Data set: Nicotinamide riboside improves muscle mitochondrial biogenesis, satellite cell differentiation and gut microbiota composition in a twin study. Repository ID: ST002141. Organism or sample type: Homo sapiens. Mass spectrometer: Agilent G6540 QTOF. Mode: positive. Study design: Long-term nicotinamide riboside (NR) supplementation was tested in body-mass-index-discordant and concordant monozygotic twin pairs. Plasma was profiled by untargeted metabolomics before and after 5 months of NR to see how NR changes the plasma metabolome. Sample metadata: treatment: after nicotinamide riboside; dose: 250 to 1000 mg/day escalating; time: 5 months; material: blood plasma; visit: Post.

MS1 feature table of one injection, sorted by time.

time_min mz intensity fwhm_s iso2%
1.77 221.091 6.5e2 2 -
1.78 189.074 1.9e3 2 -
1.78 171.149 4.7e2 25 -
1.78 472.373 4.6e2 16 -
1.78 201.159 4.2e2 4 -
1.78 585.476 3.9e2 33 -
1.79 482.324 1.6e3 6 -
1.79 129.103 1.1e3 4 -
1.79 504.305 7.3e2 5 -
1.79 234.098 4.9e2 9 -
1.79 528.436 4.1e2 9 -
1.80 541.370 1.3e3 5 -
1.80 462.260 6.8e2 5 -
1.80 153.138 5.6e2 7 -
1.80 156.114 4.5e2 12 -
1.81 438.298 2.4e3 4 -
1.81 302.195 1.3e3 6 -
1.81 230.139 1.0e3 5 -
1.81 199.129 6.7e2 20 -
1.81 460.279 6.6e2 3 -
1.81 157.170 4.7e2 5 -
1.81 746.562 4.2e2 7 -
1.81 198.160 4.1e2 4 -
1.81 675.674 3.9e2 18 -
1.82 480.307 2.0e3 4 -
1.82 303.095 1.8e3 4 -
1.82 134.117 1.4e3 4 -
1.82 528.299 1.3e3 8 -
1.82 645.493 4.5e2 9 -
1.83 531.220 1.0e3 5 -
1.83 272.232 6.6e2 14 -
1.83 398.373 5.2e2 9 -
1.83 365.343 4.6e2 29 -
1.84 408.331 4.5e2 5 -
1.84 566.571 3.9e2 17 -
1.85 612.323 1.0e3 4 -
1.85 312.325 9.9e2 13 -
1.85 279.167 7.3e2 6 -
1.85 234.221 5.1e2 9 -
1.85 463.232 5.0e2 2 -
1.85 354.338 4.2e2 13 -
1.86 180.090 9.5e2 5 -
1.86 358.093 7.2e2 17 -
1.86 498.344 5.7e2 13 -
1.86 186.075 5.4e2 10 -
1.86 111.055 5.1e2 7 -
1.87 702.543 5.6e2 6 -
1.87 309.299 5.4e2 24 -
1.87 381.342 5.3e2 12 -
1.87 396.357 5.1e2 14 -
1.87 337.274 5.0e2 4 -
1.87 174.125 4.4e2 4 -
1.87 257.221 4.3e2 4 -
1.87 145.133 3.9e2 3 -
1.88 483.408 1.4e3 102 -
1.88 500.276 1.4e3 7 -
1.88 260.069 7.5e2 3 -
1.88 162.127 6.0e2 11 -
1.88 359.125 5.1e2 9 -
1.88 672.528 4.7e2 6 -
1.88 251.185 4.5e2 9 -
1.88 369.349 4.0e2 4 -
1.89 538.348 1.1e3 10 -
1.89 293.075 4.7e2 2 -
1.89 289.293 4.3e2 21 -
1.90 287.170 1.4e3 5 -
1.90 378.326 7.7e2 41 -
1.90 157.072 7.6e2 2 -
1.90 130.049 6.2e2 3 -
1.90 428.383 6.1e2 46 -
1.90 325.201 4.8e2 3 -
1.90 90.935 4.7e2 39 -
1.91 181.072 1.6e3 4 -
1.91 143.154 9.3e2 6 -
1.91 562.344 5.4e2 11 -
1.91 100.050 4.4e2 4 -
1.91 209.164 4.2e2 11 -
1.92 663.454 2.1e3 81 16
1.92 476.274 1.1e3 4 -
1.92 172.097 8.7e2 6 -
1.92 213.146 4.9e2 7 -
1.92 243.205 4.8e2 4 -
1.92 170.127 4.3e2 8 -
1.93 454.293 2.3e3 4 -
1.93 658.358 7.9e2 8 -
1.93 195.149 5.0e2 8 -
1.93 211.143 4.2e2 7 -
1.93 386.124 4.0e2 4 -
1.93 536.335 4.0e2 10 -
1.94 308.295 2.0e3 86 -
1.94 680.339 8.5e2 8 -
1.94 150.127 5.3e2 8 -
1.94 193.142 5.3e2 13 -
1.95 313.153 1.0e3 5 -
1.95 347.314 5.9e2 23 -
1.95 468.305 5.1e2 4 -
1.95 535.251 4.4e2 2 -
1.95 528.431 4.3e2 5 -
1.97 310.165 2.3e3 4 -
1.97 546.254 1.1e3 7 -
1.97 175.080 1.0e3 5 -
1.97 565.565 6.7e2 24 -
1.97 112.039 6.7e2 8 -
1.97 301.118 6.2e2 5 -
1.97 538.540 5.8e2 6 -
1.97 181.169 5.5e2 5 -
1.97 203.065 5.4e2 3 -
1.97 280.239 4.0e2 13 -
1.98 564.247 1.5e3 5 18
1.98 570.257 1.2e3 4 -
1.98 1073.555 1.0e3 4 -
1.98 226.180 8.2e2 18 -
1.98 523.356 6.4e2 10 -
1.98 229.199 5.8e2 24 -
1.99 1051.577 2.3e3 3 -
1.99 344.207 2.1e3 4 -
1.99 235.120 7.8e2 3 -
1.99 333.300 7.1e2 19 -
1.99 210.163 6.3e2 7 -
1.99 386.121 6.2e2 4 -
1.99 385.271 5.0e2 3 -
1.99 625.207 4.7e2 3 -
1.99 256.116 4.5e2 6 -
1.99 586.449 3.8e2 6 -
2.00 1027.577 1.4e3 4 -
2.01 628.502 7.3e2 5 -
2.01 454.374 5.3e2 9 -
2.01 1049.561 5.0e2 4 -
2.02 243.286 6.5e2 10 -
2.02 391.345 5.1e2 4 -
2.02 319.283 5.0e2 3 -
2.03 1003.578 9.4e2 3 -
2.03 174.125 8.9e2 6 -
2.03 540.247 7.9e2 5 -
2.03 287.172 6.8e2 8 -
2.03 131.163 6.6e2 9 -
2.03 111.055 5.5e2 7 -
2.03 615.489 5.4e2 7 -
2.03 225.195 5.2e2 4 -
2.03 601.265 5.2e2 6 -
2.03 309.297 4.4e2 4 -
2.03 1025.562 4.0e2 2 -
2.03 688.519 3.9e2 4 -
2.03 542.321 3.9e2 3 -
2.04 391.284 9.2e2 23 -
2.04 142.097 7.6e2 2 -
2.04 550.294 7.2e2 4 -
2.04 363.311 7.1e2 32 -
2.04 396.357 4.9e2 8 -
2.05 534.317 2.1e3 6 -
2.05 336.315 9.9e2 29 -
2.05 251.185 6.1e2 3 -
2.05 710.207 5.1e2 15 -
2.05 155.118 4.9e2 7 -
2.05 289.293 4.7e2 12 -
2.05 195.148 4.5e2 3 -
2.06 282.279 7.6e2 29 -
2.06 313.330 4.6e2 4 -
2.08 203.064 7.4e2 5 -
2.08 347.222 6.1e2 7 -
2.08 257.224 5.8e2 5 -
2.08 123.055 5.0e2 7 -
2.09 522.258 1.6e3 9 -
2.09 301.139 1.4e3 2 -
2.09 226.180 8.4e2 7 -
2.09 180.103 6.4e2 8 -
2.09 440.381 6.0e2 9 -
2.09 296.159 5.6e2 5 -
2.09 319.287 5.1e2 4 -
2.09 214.180 4.3e2 5 -
2.09 224.131 4.2e2 9 -
2.09 158.963 4.1e2 5 -
2.10 247.108 8.3e2 5 -
2.10 109.076 6.5e2 13 -
2.10 136.076 6.0e2 4 -
2.10 112.049 5.5e2 4 -
2.10 129.065 4.4e2 5 -
2.10 181.168 4.4e2 10 -
2.10 136.051 4.2e2 3 -
2.11 248.093 1.6e3 5 -
2.11 378.178 9.9e2 5 -
2.11 147.076 6.2e2 7 -
2.11 84.044 5.3e2 4 -
2.11 352.326 4.5e2 5 -
2.11 222.113 4.2e2 9 -
2.12 523.261 7.3e2 7 -
2.12 243.208 6.3e2 15 -
2.12 156.113 5.1e2 7 -
2.12 131.162 5.0e2 6 -
2.12 283.176 4.5e2 3 -
2.12 167.153 4.2e2 6 -
2.13 126.066 1.6e3 3 -
2.13 563.246 1.5e3 7 -
2.13 558.291 1.1e3 7 -
2.13 234.223 6.9e2 8 -
2.13 351.331 6.9e2 29 -
2.13 319.285 5.5e2 10 -
2.14 702.534 7.3e2 21 -
2.14 656.312 6.8e2 4 -
2.14 155.118 5.7e2 6 -
